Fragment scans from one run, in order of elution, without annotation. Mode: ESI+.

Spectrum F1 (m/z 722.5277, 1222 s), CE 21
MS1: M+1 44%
[722.5268,100%]
[663.4511,31%]
[607.3920,23%]
[551.3280,22%]
[495.2660,11%]
[527.8868,3%]
[149.0233,3%]
[654.2520,3%]
[315.1777,3%]
[413.7027,2%]
[104.1389,2%]

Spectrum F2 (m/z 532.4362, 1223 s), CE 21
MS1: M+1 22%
[142.1228,100%]
[285.0090,32%]
[233.8672,30%]
[382.7947,25%]

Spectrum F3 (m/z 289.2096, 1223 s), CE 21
[88.1121,100%]
[88.8617,10%]
[80.9836,10%]
[245.9107,9%]
[279.7038,9%]

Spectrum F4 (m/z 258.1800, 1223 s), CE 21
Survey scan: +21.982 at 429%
[258.1789,100%]
[196.0049,7%]
[111.9358,4%]
[53.9066,3%]
[63.9099,3%]
[85.0996,3%]
[57.0816,3%]
[194.2320,3%]
[160.9998,3%]
[123.9522,3%]
[113.8957,3%]
[184.8812,3%]

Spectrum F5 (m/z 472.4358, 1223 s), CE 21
[102.1277,100%]
[63.0935,48%]
[373.6805,47%]
[433.8864,47%]

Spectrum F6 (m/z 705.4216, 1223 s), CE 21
[401.2550,100%]
[440.7866,99%]
[114.1513,82%]
[404.3510,81%]
[685.3298,81%]
[126.0289,78%]
[97.0134,72%]

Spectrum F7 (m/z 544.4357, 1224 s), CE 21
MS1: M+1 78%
[227.0833,100%]
[154.1587,95%]
[167.9937,89%]
[334.9205,76%]
[337.3590,74%]
[200.2321,71%]
[146.9196,64%]

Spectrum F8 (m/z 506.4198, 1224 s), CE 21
[116.1070,100%]
[102.1277,99%]
[313.2548,81%]
[70.0548,66%]
[83.9586,60%]
[149.1841,60%]
[286.0359,60%]

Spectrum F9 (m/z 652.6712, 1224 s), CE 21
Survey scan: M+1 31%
[88.1120,100%]
[82.8963,17%]
[346.8165,16%]
[527.5313,15%]
[143.0867,15%]
[86.8858,14%]

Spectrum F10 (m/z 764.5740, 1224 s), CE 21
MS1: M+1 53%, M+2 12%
[102.1277,100%]
[764.5739,35%]

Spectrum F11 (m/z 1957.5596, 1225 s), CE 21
[1688.0565,100%]
[1283.2788,88%]
[1190.3206,87%]
[628.8583,76%]
[432.3723,75%]
[703.0829,72%]
[562.5978,69%]

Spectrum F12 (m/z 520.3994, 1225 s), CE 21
[118.2079,100%]
[287.9407,100%]
[83.5306,96%]
[164.5757,95%]
[89.2554,94%]
[121.4319,87%]
[69.0192,84%]
[66.0935,78%]

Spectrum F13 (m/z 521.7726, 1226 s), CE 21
[330.8443,100%]
[521.7732,51%]
[194.1018,16%]
[236.0696,16%]
[58.0209,15%]
[258.1154,14%]

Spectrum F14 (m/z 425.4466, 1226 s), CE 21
[365.7905,100%]
[72.0488,35%]
[406.9607,31%]
[132.1763,29%]
[145.8885,29%]
[157.8388,28%]
[288.9034,26%]
[297.8995,25%]

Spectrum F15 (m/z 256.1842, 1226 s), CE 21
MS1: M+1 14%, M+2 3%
[256.1839,100%]
[194.0092,4%]
[125.1073,1%]

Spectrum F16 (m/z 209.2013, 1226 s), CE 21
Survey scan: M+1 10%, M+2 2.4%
[209.2010,100%]
[149.0233,4%]

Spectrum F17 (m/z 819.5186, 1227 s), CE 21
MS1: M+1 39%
[156.1749,100%]
[88.1118,91%]
[127.0810,76%]
[249.1013,75%]
[262.1068,73%]
[132.0459,72%]
[140.1354,68%]

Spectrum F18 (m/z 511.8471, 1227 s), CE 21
[327.1998,100%]
[166.1804,66%]
[140.0560,64%]
[163.1266,61%]

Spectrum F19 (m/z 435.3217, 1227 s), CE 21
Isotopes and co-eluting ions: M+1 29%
[435.3246,100%]
[296.6741,34%]
[394.6785,30%]
[80.9691,24%]

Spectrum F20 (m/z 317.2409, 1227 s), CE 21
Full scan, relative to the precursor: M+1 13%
[102.1277,100%]
[198.1590,8%]
[51.0804,8%]
[105.0580,8%]
[64.0654,8%]

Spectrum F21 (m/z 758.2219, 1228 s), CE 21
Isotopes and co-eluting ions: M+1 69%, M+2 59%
[758.2218,100%]
[299.0612,33%]
[503.1072,17%]
[415.0367,15%]
[429.0891,15%]
[281.0515,15%]
[359.0284,13%]
[355.0698,10%]
[149.0449,8%]
[341.0170,5%]
[225.0440,5%]
[221.0847,5%]
[239.0953,5%]
[158.9646,4%]

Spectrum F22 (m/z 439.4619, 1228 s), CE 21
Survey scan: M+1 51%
[139.7078,100%]
[73.1826,94%]
[178.6967,93%]
[91.5706,81%]
[57.0297,81%]
[80.2871,80%]
[51.2683,79%]
[68.7864,79%]
[121.2919,76%]
[123.5279,76%]
[76.4974,74%]
[142.4711,72%]

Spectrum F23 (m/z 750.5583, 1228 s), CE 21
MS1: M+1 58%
[88.1120,100%]
[750.5581,60%]

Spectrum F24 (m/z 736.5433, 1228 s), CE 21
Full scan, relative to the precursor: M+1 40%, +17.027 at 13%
[736.5424,100%]
[663.4532,13%]
[607.3918,10%]
[551.3279,7%]
[387.3469,3%]
[522.3658,3%]
[649.0347,3%]
[659.7454,3%]
[629.3574,3%]
[91.9712,3%]
[104.9237,3%]
[131.0904,2%]

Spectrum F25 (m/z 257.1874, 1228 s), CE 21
[257.1875,100%]
[195.0130,3%]
[196.0051,1%]
[194.0090,1%]
[178.1879,1%]
[135.9066,1%]

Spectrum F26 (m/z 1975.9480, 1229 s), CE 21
[244.7388,100%]
[423.5661,97%]
[1955.5601,97%]
[460.5051,92%]
[297.8097,84%]

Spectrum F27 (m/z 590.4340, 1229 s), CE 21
[102.1277,100%]
[590.4287,34%]
[330.8435,25%]
[407.2705,19%]
[157.8444,19%]
[571.4406,18%]
[513.1387,17%]
[303.3721,16%]
[488.7152,16%]
[233.2577,15%]
[209.8732,15%]

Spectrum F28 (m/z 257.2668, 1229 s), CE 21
[257.2668,100%]
[195.0125,3%]
[194.0093,1%]
[196.0043,1%]
[89.1157,1%]
[99.0261,1%]
[166.1387,1%]
[245.7512,1%]
[148.8164,1%]

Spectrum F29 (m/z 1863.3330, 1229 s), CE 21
[198.3027,100%]
[1457.6747,89%]
[182.8886,84%]
[292.3950,77%]
[227.4980,76%]
[938.4440,75%]
[971.1500,75%]
[255.8889,73%]
[202.7443,68%]

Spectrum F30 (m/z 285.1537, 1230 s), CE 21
[285.1542,100%]
[243.1072,79%]
[159.0129,59%]
[203.0851,48%]
[201.0600,46%]
[241.0906,37%]
[116.9662,35%]
[199.0439,11%]
[77.0128,9%]
[202.1649,8%]

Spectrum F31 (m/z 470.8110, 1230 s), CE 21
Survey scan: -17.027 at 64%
[465.5344,100%]
[363.7899,97%]
[287.1775,85%]
[195.0604,78%]
[437.8488,76%]
[338.0155,75%]
[120.8347,73%]
[210.9732,73%]
[313.3211,73%]
[174.0588,71%]

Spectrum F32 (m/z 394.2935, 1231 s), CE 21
[209.1174,100%]
[150.0269,87%]
[202.0656,78%]
[394.2983,60%]
[305.7751,49%]
[149.0222,44%]
[202.2110,44%]
[375.4439,43%]

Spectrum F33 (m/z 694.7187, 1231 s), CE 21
[102.1276,100%]
[694.7209,24%]
[538.9985,19%]
[102.1239,19%]
[227.2596,18%]
[382.6965,17%]
[105.8726,17%]
[266.1448,17%]
[140.9578,16%]
[144.9670,16%]

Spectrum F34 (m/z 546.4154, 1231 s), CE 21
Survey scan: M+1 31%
[156.1381,100%]
[107.0516,39%]
[495.3255,38%]
[134.1133,36%]
[102.9979,36%]
[123.1596,35%]
[137.0956,35%]
[249.1017,35%]

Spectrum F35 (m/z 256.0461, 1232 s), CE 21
[256.0461,100%]
[194.0093,68%]
[125.1072,13%]

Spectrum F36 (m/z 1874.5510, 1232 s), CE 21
[895.5214,100%]
[1614.1084,89%]
[292.3015,89%]
[481.6174,87%]
[398.7090,85%]
[633.5561,85%]
[535.2149,84%]
[154.0325,83%]
[721.3476,83%]
[608.1366,82%]
[477.4260,81%]
[692.1400,81%]
[713.6458,80%]
[437.2589,79%]

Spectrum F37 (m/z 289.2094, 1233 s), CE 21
[88.1120,100%]
[56.9975,13%]
[125.9334,11%]
[147.0523,10%]

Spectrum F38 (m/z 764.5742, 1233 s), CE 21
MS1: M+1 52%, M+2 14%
[102.1277,100%]
[764.5740,34%]

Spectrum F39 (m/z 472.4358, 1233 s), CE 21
[102.1278,100%]
[202.0653,44%]
[363.6750,35%]
[274.7450,31%]
[109.9600,30%]
[324.3063,29%]
[101.1005,27%]
[237.2323,27%]
[72.0722,27%]
[452.9849,26%]
[427.9155,26%]

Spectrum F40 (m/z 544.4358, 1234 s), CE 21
[227.0832,100%]
[224.0211,64%]
[61.0684,57%]
[366.4367,52%]
[96.8970,51%]
[74.0865,50%]

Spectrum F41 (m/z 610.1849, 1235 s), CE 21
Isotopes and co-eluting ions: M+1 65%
[610.1846,100%]
[355.0702,97%]
[537.5363,25%]
[110.0553,15%]
[299.0617,14%]
[553.3339,13%]
[296.2910,11%]
[221.0839,11%]
[455.5399,11%]
[74.0409,11%]

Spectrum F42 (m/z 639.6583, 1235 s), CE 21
[102.1276,100%]
[639.6580,38%]
[538.5368,33%]
[178.9705,22%]
[428.2341,22%]
[388.3672,21%]
[131.1221,21%]
[576.2531,20%]

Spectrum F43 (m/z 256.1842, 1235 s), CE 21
[256.1841,100%]
[194.0093,4%]

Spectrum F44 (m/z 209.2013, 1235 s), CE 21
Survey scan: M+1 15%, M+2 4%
[209.2010,100%]
[149.0233,3%]
[167.0338,1%]

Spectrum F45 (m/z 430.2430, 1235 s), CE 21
[158.9642,100%]
[430.2421,98%]
[60.0807,30%]
[64.9774,19%]
[69.9672,11%]
[195.8341,9%]

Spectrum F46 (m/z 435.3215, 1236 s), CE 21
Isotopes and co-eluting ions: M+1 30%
[435.3251,100%]
[390.9594,26%]
[66.9832,25%]
[269.1306,23%]
[153.9489,21%]
[91.8758,21%]

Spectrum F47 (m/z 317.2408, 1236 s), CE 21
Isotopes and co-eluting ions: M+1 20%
[102.1276,100%]
[129.0530,10%]
[92.8590,9%]
[127.1441,9%]
[183.1776,8%]

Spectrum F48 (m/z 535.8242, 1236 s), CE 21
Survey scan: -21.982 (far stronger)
[330.8440,100%]
[535.8248,46%]
[382.7867,21%]
[207.0835,20%]
[436.3939,17%]
[239.2056,16%]
[115.1126,16%]
[182.8754,15%]
[88.0810,15%]

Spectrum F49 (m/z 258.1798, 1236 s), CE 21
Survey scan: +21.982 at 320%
[258.1788,100%]
[196.0043,8%]
[226.0661,3%]
[63.9095,3%]

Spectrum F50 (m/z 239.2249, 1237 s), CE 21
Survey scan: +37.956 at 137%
[102.1276,100%]
[71.1009,10%]

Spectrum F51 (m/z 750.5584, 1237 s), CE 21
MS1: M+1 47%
[88.1120,100%]
[750.5582,59%]

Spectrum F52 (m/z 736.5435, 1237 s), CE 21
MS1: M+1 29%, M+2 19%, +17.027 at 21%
[736.5426,100%]
[607.3895,13%]
[663.4542,11%]
[551.3286,6%]
[495.2657,3%]
[225.0944,3%]
[511.0374,3%]
[516.1335,3%]
[385.3306,3%]
[180.8524,3%]
[587.4774,3%]
[238.1124,3%]
[599.7615,3%]
[235.0150,3%]

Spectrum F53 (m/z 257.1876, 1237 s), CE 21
[257.1874,100%]
[195.0129,2%]
[196.0053,2%]
[194.0092,1%]
[173.0285,1%]
[172.9605,1%]
[147.8221,1%]
[143.9974,1%]
[147.9883,1%]
[147.0791,1%]

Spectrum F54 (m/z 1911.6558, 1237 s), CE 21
[727.2506,100%]
[153.4028,98%]

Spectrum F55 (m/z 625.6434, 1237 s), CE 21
[88.1121,100%]
[625.6410,56%]
[513.2545,33%]
[569.3195,19%]
[390.2393,15%]

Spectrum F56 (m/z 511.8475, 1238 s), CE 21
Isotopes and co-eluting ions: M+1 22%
[133.0860,100%]
[406.7922,85%]
[223.9203,78%]
[88.1124,78%]
[142.1609,77%]
[109.0666,73%]
[136.1177,69%]
[291.8418,69%]

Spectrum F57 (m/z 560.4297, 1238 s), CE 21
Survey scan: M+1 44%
[170.1541,100%]
[158.9641,69%]
[207.8017,59%]
[444.7762,52%]
[80.0779,50%]
[442.0078,48%]
[498.3096,47%]
[64.9776,46%]
[60.0354,45%]

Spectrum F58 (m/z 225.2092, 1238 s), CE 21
[100.1120,100%]
[102.1277,98%]
[88.1120,16%]
[207.1864,9%]

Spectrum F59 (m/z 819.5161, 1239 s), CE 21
[156.1748,100%]
[119.7626,85%]
[239.6740,76%]
[158.4346,75%]
[146.5930,74%]
[488.6488,73%]
[108.3665,66%]
[392.3078,66%]
[101.1195,64%]

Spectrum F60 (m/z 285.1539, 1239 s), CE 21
[285.1537,100%]
[243.1069,75%]
[201.0599,49%]
[116.9661,46%]
[159.0130,43%]
[241.0916,31%]
[86.9740,10%]
[252.8666,8%]
[191.0757,7%]
[213.8591,7%]

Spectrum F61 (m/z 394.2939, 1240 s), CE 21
[209.1169,100%]
[151.0288,80%]
[147.9563,50%]
[203.0709,45%]
[70.0228,45%]
[89.8778,44%]
[99.8922,42%]

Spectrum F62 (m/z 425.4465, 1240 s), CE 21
[365.7902,100%]
[383.8005,36%]
[309.8344,28%]
[270.0846,26%]
[295.2797,26%]
[153.8929,24%]

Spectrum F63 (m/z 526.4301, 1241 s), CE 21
[526.4323,100%]
[133.0860,47%]
[327.2017,37%]
[89.0599,29%]
[428.1215,24%]
[102.1279,21%]
[511.0996,20%]
[304.0823,20%]
[55.9807,18%]
[63.9795,17%]

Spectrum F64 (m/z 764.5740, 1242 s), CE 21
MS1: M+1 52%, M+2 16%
[102.1276,100%]
[764.5737,34%]

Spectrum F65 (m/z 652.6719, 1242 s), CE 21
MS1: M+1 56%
[88.1120,100%]
[652.6703,26%]
[351.4063,6%]
[203.8642,6%]
[624.8032,6%]
[569.2321,6%]
[292.9662,6%]
[354.2979,6%]

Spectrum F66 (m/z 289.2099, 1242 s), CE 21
[88.1120,100%]
[284.6877,11%]
[250.1295,10%]

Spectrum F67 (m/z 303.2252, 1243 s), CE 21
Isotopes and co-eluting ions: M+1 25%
[102.1277,100%]
[66.8991,8%]
[291.3511,7%]
[151.9941,7%]
[165.8689,7%]
[203.1416,6%]

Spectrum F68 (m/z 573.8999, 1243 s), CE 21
[77.0730,100%]
[64.7286,98%]
[171.7704,95%]
[269.3691,94%]
[161.2921,94%]
[248.4662,92%]
[292.7021,88%]
[128.4250,85%]

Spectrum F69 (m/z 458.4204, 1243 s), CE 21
[58.9772,100%]
[306.9493,97%]
[149.0800,97%]
[156.1452,92%]
[345.4100,85%]
[306.8923,85%]
[169.9691,84%]

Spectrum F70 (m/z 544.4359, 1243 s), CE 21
[227.0831,100%]
[102.1274,64%]
[192.9657,48%]
[198.7943,42%]
[322.7690,41%]
[189.9878,40%]

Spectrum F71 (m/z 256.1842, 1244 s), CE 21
[256.1840,100%]
[194.0092,4%]
[125.1071,1%]
[88.0756,1%]

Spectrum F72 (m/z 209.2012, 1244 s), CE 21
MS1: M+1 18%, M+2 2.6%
[209.2010,100%]
[149.0233,4%]
[167.0338,1%]

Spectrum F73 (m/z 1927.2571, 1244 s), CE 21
[1728.9399,100%]
[1647.5535,95%]
[1819.4872,93%]
[673.3787,91%]
[300.9500,84%]
[308.8470,82%]

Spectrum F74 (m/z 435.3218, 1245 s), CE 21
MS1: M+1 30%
[435.3251,100%]
[52.6556,34%]
[84.7098,33%]
[351.7771,33%]
[52.4893,32%]
[105.3888,32%]
[318.4680,31%]
[144.3194,30%]
[335.5337,30%]
[402.9446,30%]
[58.2577,30%]
[241.5644,30%]
[75.2813,28%]
[168.4229,28%]

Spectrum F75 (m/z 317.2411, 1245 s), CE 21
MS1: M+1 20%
[102.1277,100%]
[297.1506,9%]
[305.7275,8%]
[128.9525,7%]

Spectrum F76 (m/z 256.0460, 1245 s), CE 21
[256.0460,100%]
[194.0092,53%]
[125.1072,8%]
[88.0757,7%]

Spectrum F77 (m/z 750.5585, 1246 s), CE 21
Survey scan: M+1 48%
[88.1120,100%]
[750.5582,56%]

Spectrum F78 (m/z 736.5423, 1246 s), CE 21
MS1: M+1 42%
[736.5424,100%]
[663.4525,10%]
[607.3906,8%]
[551.3300,7%]
[495.2670,6%]
[321.1494,3%]
[407.3607,3%]
[109.1446,3%]
[201.9133,3%]
[83.9502,3%]

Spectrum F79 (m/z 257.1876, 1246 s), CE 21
[257.1875,100%]
[195.0127,2%]
[97.9891,1%]
[75.0909,1%]
[99.9437,1%]
[70.9589,1%]
[102.0915,1%]

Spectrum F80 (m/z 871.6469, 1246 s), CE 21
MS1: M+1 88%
[209.2012,100%]
[871.6442,18%]
[847.9542,14%]
[322.6935,14%]
[454.4913,14%]
[711.7272,12%]
[612.7723,12%]
[219.8863,12%]
[154.1844,10%]

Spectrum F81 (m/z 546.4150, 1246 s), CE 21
[156.1386,100%]
[433.8568,41%]
[113.9440,38%]
[383.8488,38%]
[89.0518,37%]
[87.9283,37%]
[104.1133,36%]
[392.4570,35%]
[90.9472,34%]

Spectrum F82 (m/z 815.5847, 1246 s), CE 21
[153.1385,100%]
[544.0499,61%]
[678.8785,58%]
[532.9694,56%]
[279.9632,56%]
[809.5541,56%]
[383.0017,52%]

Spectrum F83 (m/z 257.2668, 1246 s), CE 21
[257.2668,100%]
[195.0129,2%]
[196.0055,1%]
[82.8828,1%]
[53.9754,1%]
[150.9823,1%]
[130.1305,1%]

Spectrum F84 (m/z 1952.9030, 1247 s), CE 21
[1933.1957,100%]
[560.7011,91%]
[463.2988,90%]
[557.4250,85%]
[188.2064,84%]
[633.7432,83%]
[258.0183,81%]

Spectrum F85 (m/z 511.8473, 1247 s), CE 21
[361.7913,100%]
[469.7990,87%]
[327.2008,85%]
[133.0861,78%]
[231.1844,71%]
[60.0072,71%]
[265.8292,71%]
[273.2783,65%]
[195.9164,63%]
[161.9510,58%]

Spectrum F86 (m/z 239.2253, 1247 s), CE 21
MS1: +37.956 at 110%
[102.1277,100%]
[89.0597,13%]
[133.0645,13%]
[111.9102,9%]

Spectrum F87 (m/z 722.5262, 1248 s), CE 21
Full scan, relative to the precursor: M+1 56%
[722.5272,100%]
[663.4536,33%]
[607.3911,25%]
[551.3281,18%]
[495.2656,11%]
[543.2452,3%]
[113.0296,2%]
[438.3265,2%]

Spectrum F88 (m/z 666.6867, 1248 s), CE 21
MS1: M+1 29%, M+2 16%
[102.1277,100%]
[666.6863,25%]
[565.5644,14%]
[534.0076,6%]
[586.9214,5%]
[186.8038,5%]
[360.0651,5%]
[304.8374,5%]
[139.9894,5%]

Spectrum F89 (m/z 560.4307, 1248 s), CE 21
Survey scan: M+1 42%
[170.1547,100%]
[119.9524,52%]
[544.9777,52%]
[315.1779,51%]
[284.8781,48%]
[438.1465,47%]
[85.9640,44%]
[228.0939,43%]
[395.1437,41%]
[263.0394,41%]

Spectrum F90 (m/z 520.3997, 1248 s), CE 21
[102.1275,100%]
[311.7000,76%]
[160.0512,74%]
[401.0633,73%]
[444.8506,73%]

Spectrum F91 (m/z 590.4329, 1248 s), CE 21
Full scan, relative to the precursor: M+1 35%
[102.1279,100%]
[590.4301,47%]
[330.8440,47%]
[314.3767,20%]
[78.9405,19%]
[442.4197,19%]
[578.2832,18%]
[431.7950,17%]
[106.9313,16%]

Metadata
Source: Homo sapiens; human cytomegalovirus
Acquired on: Thermo Orbitrap Exploris 240
Run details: material: cultured primary fibroblast cells; time: 72 hours post infection; method: positive mode, reversed phase C18; strain: primary human foreskin fibroblasts (HFF); treatment: HCMV infection with vehicle (water); chromatography: Reversed phase; Phenomenex Kinetex C18 (100 x 2.1mm,2.6um)
Data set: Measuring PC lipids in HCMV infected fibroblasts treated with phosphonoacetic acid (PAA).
